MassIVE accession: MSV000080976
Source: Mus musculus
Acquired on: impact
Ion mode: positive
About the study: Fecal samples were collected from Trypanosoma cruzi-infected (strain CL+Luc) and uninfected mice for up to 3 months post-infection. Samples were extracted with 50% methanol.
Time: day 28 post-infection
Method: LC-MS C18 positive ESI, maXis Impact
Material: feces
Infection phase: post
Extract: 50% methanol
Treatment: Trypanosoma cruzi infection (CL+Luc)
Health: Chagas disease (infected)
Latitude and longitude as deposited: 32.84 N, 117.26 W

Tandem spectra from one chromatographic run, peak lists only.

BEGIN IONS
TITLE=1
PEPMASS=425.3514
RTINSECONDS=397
85.034 134
109.108 29
115.042 32
121.107 47
123.122 67
135.122 52
147.122 42
149.102 999
149.139 36
150.104 160
151.081 34
159.123 45
161.138 50
163.118 43
163.153 31
174.108 49
175.117 116
187.117 52
189.133 326
190.135 37
191.113 67
201.135 57
203.148 116
204.152 32
257.192 56
335.196 55
353.204 26
425.347 102
END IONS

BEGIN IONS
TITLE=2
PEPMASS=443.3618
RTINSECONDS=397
105.074 46
107.092 41
109.107 59
121.107 71
133.106 41
135.123 67
145.104 45
147.121 58
149.101 999
149.139 67
150.105 152
151.081 100
159.124 44
161.139 56
165.096 101
173.138 62
174.108 52
175.118 118
189.133 600
190.137 68
201.167 56
203.149 164
213.167 41
253.201 52
423.328 69
425.342 134
426.349 52
443.357 42
END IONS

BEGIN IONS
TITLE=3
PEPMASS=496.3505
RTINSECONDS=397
86.103 48
104.113 257
125.005 92
133.106 46
135.122 36
145.107 27
147.124 59
149.101 76
159.118 29
165.096 72
184.078 999
185.080 54
242.289 29
258.112 30
313.276 54
314.278 32
315.231 29
327.198 30
411.257 45
415.319 29
423.329 40
425.346 97
426.353 32
443.361 26
477.297 29
478.335 40
493.295 55
494.293 38
END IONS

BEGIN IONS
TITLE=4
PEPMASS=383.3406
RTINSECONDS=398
81.076 233
93.077 219
95.091 226
105.076 269
107.092 416
109.108 303
119.091 206
121.107 324
131.090 285
133.107 519
135.123 304
145.107 787
147.122 713
149.138 284
157.107 999
159.122 857
161.137 303
171.122 196
173.138 306
175.153 213
199.153 204
201.168 203
211.152 188
213.170 321
215.184 186
253.200 251
281.231 277
365.324 542
END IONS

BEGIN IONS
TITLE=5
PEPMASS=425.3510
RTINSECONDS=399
85.035 64
93.076 28
95.091 36
107.093 33
109.108 41
119.090 26
121.106 47
123.123 78
133.106 33
135.122 57
137.135 24
147.122 43
149.101 999
149.136 27
150.104 119
151.081 26
157.107 26
159.123 44
161.136 24
163.119 35
174.111 33
175.116 110
176.120 37
189.133 460
190.136 59
191.113 23
201.131 29
203.148 117
END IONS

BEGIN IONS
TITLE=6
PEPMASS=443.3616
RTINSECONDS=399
81.077 47
93.076 39
95.093 61
107.092 44
109.107 39
119.091 52
133.109 58
135.123 45
145.107 49
147.119 75
149.102 999
149.138 54
150.105 112
151.081 130
159.122 72
163.117 41
173.139 49
174.107 58
175.116 137
187.115 40
189.132 546
190.138 98
191.110 45
203.147 127
217.162 43
255.217 47
425.346 111
443.367 42
END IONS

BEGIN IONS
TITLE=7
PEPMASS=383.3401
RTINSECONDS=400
81.076 293
95.092 406
105.074 304
107.091 380
109.107 303
119.091 406
121.107 517
131.091 447
133.107 702
135.123 412
143.090 226
145.106 816
147.123 562
149.138 355
157.106 940
159.123 999
161.138 484
171.122 236
173.138 446
183.123 225
185.138 232
199.153 403
201.169 226
213.169 390
253.198 261
337.207 259
355.217 215
365.322 420
END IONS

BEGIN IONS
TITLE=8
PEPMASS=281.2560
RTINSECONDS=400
67.061 205
69.077 171
79.061 215
81.077 628
83.092 378
91.061 228
93.076 453
95.091 999
97.071 185
97.107 409
105.075 300
107.091 332
109.070 137
109.106 634
119.092 247
121.106 515
123.122 265
133.106 649
135.122 460
147.121 445
149.137 258
161.139 267
163.153 229
175.154 138
189.168 126
245.230 148
263.242 154
281.253 376
END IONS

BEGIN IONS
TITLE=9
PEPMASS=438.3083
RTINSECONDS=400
84.087 41
95.093 62
98.990 34
105.077 39
109.108 53
119.091 30
121.105 54
133.105 34
135.124 40
140.073 120
145.107 62
149.102 138
151.116 34
155.015 75
161.138 35
165.096 36
173.015 33
187.035 38
189.012 55
189.130 70
191.110 75
266.288 999
267.291 179
284.300 262
285.302 50
364.264 79
420.289 38
438.302 77
END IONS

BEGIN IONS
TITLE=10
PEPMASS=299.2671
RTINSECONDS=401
67.062 109
69.077 191
79.061 217
81.076 563
83.092 370
91.061 185
93.076 376
95.092 999
97.071 196
97.107 379
105.076 259
107.091 458
109.107 642
111.086 139
119.091 290
121.107 482
123.123 275
133.106 510
135.122 384
137.138 115
147.122 388
149.138 274
151.118 110
161.138 302
163.153 232
175.154 169
245.230 120
263.242 132
END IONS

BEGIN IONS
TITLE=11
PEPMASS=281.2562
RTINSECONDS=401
67.061 206
69.077 215
79.061 236
81.076 669
83.092 430
91.060 236
93.076 352
95.091 999
97.070 177
97.107 350
105.076 313
107.092 367
109.107 557
111.086 125
111.122 97
119.091 400
121.107 460
123.122 252
133.107 501
135.122 342
137.101 122
147.122 334
149.137 226
161.137 249
163.154 169
175.152 142
189.168 126
245.231 95
END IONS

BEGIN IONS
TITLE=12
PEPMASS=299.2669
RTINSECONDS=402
67.062 141
69.077 204
79.061 185
81.076 571
83.092 359
91.060 218
93.076 395
95.091 999
97.070 157
97.107 378
105.076 242
107.091 421
109.107 555
111.086 130
119.091 303
121.107 536
123.123 236
133.106 479
135.122 388
137.102 126
137.138 123
147.122 386
149.138 278
161.138 256
163.153 208
175.153 187
245.231 148
263.241 144
END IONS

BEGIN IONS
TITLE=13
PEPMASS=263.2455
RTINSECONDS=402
67.061 196
79.061 265
81.076 646
83.091 97
91.061 224
93.074 412
95.091 999
96.093 84
97.070 87
105.050 81
105.077 252
107.092 361
109.107 443
111.087 75
119.091 382
121.106 327
123.086 75
123.122 172
133.106 368
135.122 339
137.140 100
147.122 275
149.137 324
161.139 211
163.154 191
175.152 131
219.211 77
245.232 374
END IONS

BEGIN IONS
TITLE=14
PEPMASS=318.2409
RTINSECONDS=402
95.091 999
105.074 495
107.089 521
121.106 541
133.107 453
135.122 424
147.123 344
END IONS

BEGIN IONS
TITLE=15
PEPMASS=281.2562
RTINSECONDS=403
67.062 236
69.077 293
79.062 241
81.077 773
83.092 482
91.061 233
93.076 471
95.092 999
97.071 205
97.107 360
105.076 463
107.091 445
109.107 688
111.086 162
119.091 428
121.107 463
123.122 298
133.107 546
135.123 385
137.101 246
147.123 531
149.138 269
161.137 326
163.153 178
175.154 139
245.230 183
263.241 160
281.253 147
END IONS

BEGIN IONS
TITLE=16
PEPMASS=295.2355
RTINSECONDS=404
67.060 162
79.061 360
81.077 374
83.056 255
83.093 158
91.060 415
93.076 822
95.055 218
95.091 411
105.076 392
107.091 479
109.071 142
109.107 645
119.091 275
121.106 278
133.107 439
135.124 394
137.102 153
145.108 259
147.121 177
149.029 394
151.118 999
153.132 250
161.138 375
163.117 237
165.133 170
179.148 959
277.222 215
END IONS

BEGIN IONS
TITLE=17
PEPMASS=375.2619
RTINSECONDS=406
95.092 28
109.108 45
121.106 41
123.050 118
123.085 81
123.122 25
135.088 34
135.122 43
137.067 29
149.064 58
149.102 28
151.081 999
152.086 74
159.123 42
163.082 81
165.093 30
176.091 34
177.096 168
189.095 56
191.112 240
192.113 39
193.129 30
193.164 44
205.127 93
337.208 45
351.190 27
355.220 49
355.265 40
END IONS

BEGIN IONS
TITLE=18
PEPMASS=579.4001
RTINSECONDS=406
109.107 80
135.121 91
141.023 486
147.122 116
149.137 80
159.034 102
161.138 100
175.153 75
179.185 75
187.154 117
203.185 103
205.164 63
215.184 87
227.185 64
241.199 203
255.215 202
257.229 79
259.210 133
273.227 68
283.247 78
301.257 56
315.309 52
367.339 999
368.343 330
369.353 56
385.349 574
386.354 156
577.359 111
END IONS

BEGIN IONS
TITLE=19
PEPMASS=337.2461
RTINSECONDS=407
93.078 31
123.050 999
124.056 108
137.065 45
139.122 29
149.064 34
163.080 57
209.158 34
231.097 31
261.107 40
277.219 76
293.254 43
305.218 75
319.199 140
321.249 31
END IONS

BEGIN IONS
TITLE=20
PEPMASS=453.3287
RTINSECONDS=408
95.091 103
105.079 50
115.042 999
119.094 63
133.105 66
135.122 59
137.066 372
138.068 63
149.102 120
159.128 91
165.060 66
177.099 51
213.176 61
235.145 50
361.277 266
362.281 80
END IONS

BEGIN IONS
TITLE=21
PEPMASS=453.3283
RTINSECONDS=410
107.089 60
109.105 50
115.042 999
120.096 46
133.106 96
135.088 53
135.123 86
137.064 111
149.139 92
151.081 92
165.097 132
177.094 59
198.134 84
317.248 66
321.212 45
361.277 212
END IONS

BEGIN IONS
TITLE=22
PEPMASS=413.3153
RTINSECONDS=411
81.078 92
93.075 70
105.076 72
107.093 76
109.107 118
119.088 85
121.107 97
133.105 100
135.124 159
137.065 999
138.070 103
145.107 103
147.123 76
149.101 106
149.139 82
151.078 65
153.132 106
159.122 66
161.137 61
163.082 296
175.154 75
177.097 556
178.102 65
189.094 120
191.111 421
192.115 62
203.112 63
337.211 144
END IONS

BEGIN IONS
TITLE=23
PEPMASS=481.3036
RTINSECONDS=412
116.076 95
123.086 79
149.102 167
161.141 91
165.095 238
184.077 132
187.040 243
205.130 66
224.096 420
231.144 109
315.235 67
317.250 999
318.252 260
337.204 75
355.188 77
355.221 93
464.287 70
479.271 89
479.314 75
END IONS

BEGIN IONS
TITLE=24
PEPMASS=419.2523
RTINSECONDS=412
93.075 51
95.093 107
97.071 52
109.071 49
109.106 60
121.106 55
123.122 106
133.108 95
151.079 65
151.117 91
154.068 69
169.090 63
177.060 56
181.091 82
191.076 81
195.107 68
197.086 999
198.090 119
203.110 62
205.090 87
208.078 47
209.083 56
219.105 93
231.106 130
235.101 112
237.116 78
263.129 68
417.342 72
END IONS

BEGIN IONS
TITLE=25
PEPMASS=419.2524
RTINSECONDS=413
93.075 59
95.092 82
107.091 53
109.107 68
119.092 50
123.123 86
133.106 73
151.081 77
151.116 59
154.068 46
167.074 53
169.093 52
181.091 69
182.063 73
189.097 57
191.075 51
195.106 49
197.086 999
198.089 129
205.092 49
217.092 47
219.106 71
223.103 50
231.106 124
235.103 135
237.113 62
245.121 46
263.131 47
END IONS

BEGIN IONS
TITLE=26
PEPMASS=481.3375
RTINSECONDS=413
104.110 15
107.092 20
109.106 17
116.074 13
126.029 16
149.100 33
150.105 15
165.095 44
177.098 16
187.040 32
201.171 17
205.130 17
224.096 63
226.099 13
315.229 13
317.249 53
318.248 18
355.182 21
479.272 17
479.314 17
481.331 999
END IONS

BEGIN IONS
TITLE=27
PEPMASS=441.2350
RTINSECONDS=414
93.076 256
107.092 291
109.107 299
119.091 336
121.107 436
147.124 251
149.101 999
151.081 404
159.123 233
161.137 230
163.119 204
165.095 701
171.122 251
175.119 325
189.132 278
203.114 227
337.205 238
425.347 211
439.258 206
END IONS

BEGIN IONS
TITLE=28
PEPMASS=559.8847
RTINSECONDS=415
103.047 56
103.082 192
117.096 178
131.076 999
133.092 55
157.126 56
175.136 69
189.122 53
201.102 107
252.158 54
259.143 142
391.234 76
507.305 63
526.341 620
526.848 417
527.343 137
557.389 75
END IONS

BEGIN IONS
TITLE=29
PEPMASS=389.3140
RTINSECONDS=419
81.077 174
95.092 272
105.076 216
107.092 314
109.107 184
119.091 192
121.107 407
126.028 184
133.108 372
135.123 425
147.121 478
149.138 359
159.124 185
161.137 430
165.097 299
173.137 189
175.154 262
177.134 161
187.154 185
201.168 169
211.153 211
215.186 349
225.048 224
235.174 210
243.215 160
261.188 232
339.272 216
371.298 999
END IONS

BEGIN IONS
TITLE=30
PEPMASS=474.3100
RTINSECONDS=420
103.080 38
131.075 104
165.094 94
189.114 64
194.110 91
201.104 48
223.137 42
230.120 87
438.292 391
438.795 223
439.291 94
439.794 47
472.362 41
474.304 999
END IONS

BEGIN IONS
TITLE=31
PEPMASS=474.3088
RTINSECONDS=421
95.092 38
109.108 53
117.100 35
121.109 37
125.103 39
131.073 120
147.122 46
149.103 60
159.122 54
161.066 35
165.097 68
181.084 53
201.099 99
205.125 65
230.122 42
259.137 64
438.294 381
438.795 305
439.294 70
474.302 999
END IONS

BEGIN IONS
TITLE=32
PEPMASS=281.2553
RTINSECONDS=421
79.061 476
81.077 302
95.090 651
149.030 999
192.916 291
225.186 437
237.192 334
239.207 323
END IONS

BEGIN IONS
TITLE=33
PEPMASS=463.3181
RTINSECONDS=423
103.081 57
116.075 61
117.097 59
123.087 61
131.076 225
151.081 999
152.083 79
175.151 65
177.096 50
189.128 60
191.111 137
201.166 51
205.132 59
327.179 69
403.240 57
461.323 65
END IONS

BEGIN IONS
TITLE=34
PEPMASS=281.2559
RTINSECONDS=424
79.062 12
81.076 26
83.055 10
93.076 22
95.054 11
95.091 32
97.033 22
99.049 12
107.092 19
109.070 14
109.106 16
111.051 19
119.091 17
121.069 11
121.107 15
125.065 14
131.090 11
133.107 11
135.123 11
147.122 15
155.111 15
173.138 11
211.174 34
223.173 21
225.190 108
237.191 12
239.205 26
281.252 999
END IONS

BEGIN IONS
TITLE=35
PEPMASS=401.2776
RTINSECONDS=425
95.093 28
107.091 20
121.109 32
123.084 34
127.081 19
133.107 21
135.122 57
147.122 21
149.138 26
150.074 18
151.080 999
152.086 85
159.121 16
163.080 19
163.116 17
165.097 17
177.096 67
177.131 22
189.096 28
190.100 22
191.112 230
192.114 29
195.144 25
201.170 17
203.112 23
205.126 104
263.209 26
353.201 16
END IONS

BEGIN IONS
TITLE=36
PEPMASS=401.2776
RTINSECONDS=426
81.076 17
95.092 44
105.077 16
107.092 17
119.090 14
121.109 26
123.085 45
133.107 31
135.086 26
135.122 41
147.123 21
149.139 34
150.073 17
151.081 999
152.084 79
159.123 17
163.115 16
165.099 17
173.099 16
177.097 91
177.132 24
189.097 18
191.111 314
192.113 54
195.141 22
203.112 24
205.127 142
206.131 17
END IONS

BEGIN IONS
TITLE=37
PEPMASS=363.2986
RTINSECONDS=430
81.077 45
123.050 999
124.052 59
137.065 280
149.065 228
151.083 55
163.080 237
END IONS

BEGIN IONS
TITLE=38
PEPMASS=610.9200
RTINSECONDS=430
81.036 66
103.082 268
117.096 142
121.111 52
131.075 999
132.078 96
133.094 63
175.137 84
189.117 66
195.144 63
201.102 98
219.164 90
230.122 102
239.153 51
259.147 73
279.231 88
288.167 77
311.224 317
312.228 61
319.228 144
403.238 85
443.355 51
577.378 712
577.877 422
578.376 143
609.364 268
END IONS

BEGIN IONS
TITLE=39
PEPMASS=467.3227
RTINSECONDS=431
151.081 105
193.118 21
194.129 19
317.250 331
318.253 70
465.299 46
467.316 999
END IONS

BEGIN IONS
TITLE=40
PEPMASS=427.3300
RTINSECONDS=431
95.090 28
107.092 45
109.107 28
121.109 63
123.122 49
135.087 61
135.122 111
147.121 49
149.103 56
149.137 42
151.081 999
152.085 130
153.131 36
159.125 29
161.104 42
163.154 29
165.095 55
175.117 98
176.119 26
177.096 36
187.115 28
189.133 58
191.111 133
203.183 26
205.127 42
231.143 27
339.219 33
357.232 50
END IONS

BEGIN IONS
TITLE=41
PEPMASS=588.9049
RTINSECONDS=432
87.051 68
103.082 147
115.080 76
117.097 150
123.123 79
125.140 62
131.076 999
133.092 104
139.117 67
175.138 85
189.117 138
194.113 61
201.101 103
253.221 80
259.145 95
279.230 62
281.253 186
555.365 882
555.866 437
556.375 93
556.861 74
587.349 94
587.391 62
END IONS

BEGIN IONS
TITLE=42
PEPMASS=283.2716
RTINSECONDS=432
69.077 119
79.060 94
81.077 183
83.055 60
83.092 249
85.107 46
91.059 45
93.076 287
95.092 306
97.071 171
97.107 246
107.092 317
109.107 179
111.087 109
111.121 88
121.106 306
123.122 106
125.102 114
135.122 356
139.117 145
149.138 244
153.134 103
163.153 132
177.169 84
191.185 55
225.189 89
247.247 95
281.251 999
END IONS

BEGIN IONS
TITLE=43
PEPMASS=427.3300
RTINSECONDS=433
107.092 16
109.106 19
121.107 18
123.085 24
123.123 27
133.107 24
135.122 39
147.123 14
149.138 19
151.081 999
152.084 111
153.134 27
165.096 36
177.096 40
177.169 13
191.112 204
192.115 37
203.111 26
203.184 15
205.127 99
206.130 15
217.126 16
219.142 15
231.141 14
321.214 15
339.225 61
340.229 17
357.233 55
END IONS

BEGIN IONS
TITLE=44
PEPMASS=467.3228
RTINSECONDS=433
149.100 6
151.079 12
152.084 8
165.097 6
173.063 6
193.122 10
194.133 15
261.187 6
295.171 8
315.234 5
317.249 266
318.252 53
319.251 7
464.308 5
465.302 16
467.316 999
END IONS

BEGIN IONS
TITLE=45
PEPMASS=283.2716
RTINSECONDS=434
69.077 370
79.061 279
81.076 425
83.055 99
83.092 645
91.061 106
93.076 603
95.092 589
97.071 404
97.107 491
107.091 679
109.106 405
111.086 250
111.122 162
121.107 685
123.122 153
125.102 231
135.123 865
139.118 266
149.138 556
153.133 176
163.153 301
167.149 92
177.169 184
191.184 121
225.189 113
247.245 110
281.251 999
END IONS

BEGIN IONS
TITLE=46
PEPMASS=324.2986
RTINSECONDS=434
62.068 155
67.062 236
69.077 113
79.061 180
81.076 699
83.092 135
91.060 167
93.076 286
95.092 980
97.106 93
105.076 183
107.092 268
109.107 540
119.090 154
121.107 276
123.122 222
133.107 251
135.122 163
137.138 113
147.122 213
149.137 127
161.139 173
163.153 83
175.154 110
245.233 104
263.241 190
306.283 999
307.270 332
END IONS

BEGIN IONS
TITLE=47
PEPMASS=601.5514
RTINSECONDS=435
83.091 68
97.107 66
111.086 71
111.123 62
121.108 89
125.102 82
135.123 108
139.116 144
149.138 134
153.132 149
157.129 92
163.154 83
167.148 132
171.143 70
177.169 89
181.164 101
185.159 94
195.179 98
199.175 100
209.196 71
213.188 70
227.206 70
247.247 461
248.249 125
265.257 762
266.262 132
283.267 999
284.270 179
END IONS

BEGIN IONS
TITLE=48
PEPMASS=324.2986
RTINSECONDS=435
62.068 173
67.061 313
69.077 104
79.061 209
81.077 827
83.092 155
91.060 228
93.076 299
95.092 999
97.070 97
98.066 123
105.076 197
107.091 230
109.107 525
119.091 185
121.107 214
123.122 188
133.107 259
135.122 151
137.138 95
147.123 215
149.138 72
161.137 135
175.153 95
245.231 72
263.241 125
306.283 818
307.270 248
END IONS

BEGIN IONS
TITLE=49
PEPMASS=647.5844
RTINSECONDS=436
62.067 28
81.076 11
95.091 19
109.107 16
123.122 22
135.123 11
147.121 10
163.155 10
175.137 10
245.230 36
246.234 10
263.243 43
264.247 21
306.284 68
307.267 64
308.268 13
321.244 23
323.258 10
324.213 12
324.293 999
325.298 283
326.298 24
346.275 340
347.278 72
348.278 11
645.432 26
END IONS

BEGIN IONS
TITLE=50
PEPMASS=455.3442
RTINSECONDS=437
91.061 58
95.091 74
107.091 65
109.105 65
112.034 76
115.042 999
119.091 73
121.107 55
123.121 64
133.104 92
135.124 100
145.103 86
147.124 85
149.100 67
163.148 59
165.097 106
187.155 54
236.157 54
363.290 165
453.265 58
END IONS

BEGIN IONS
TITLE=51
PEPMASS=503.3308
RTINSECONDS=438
103.082 133
131.076 417
135.125 62
189.117 53
194.115 58
230.118 65
345.190 55
389.246 65
403.233 62
447.289 55
467.229 64
467.312 999
467.815 696
468.315 119
468.816 83
500.381 169
501.311 113
501.364 238
END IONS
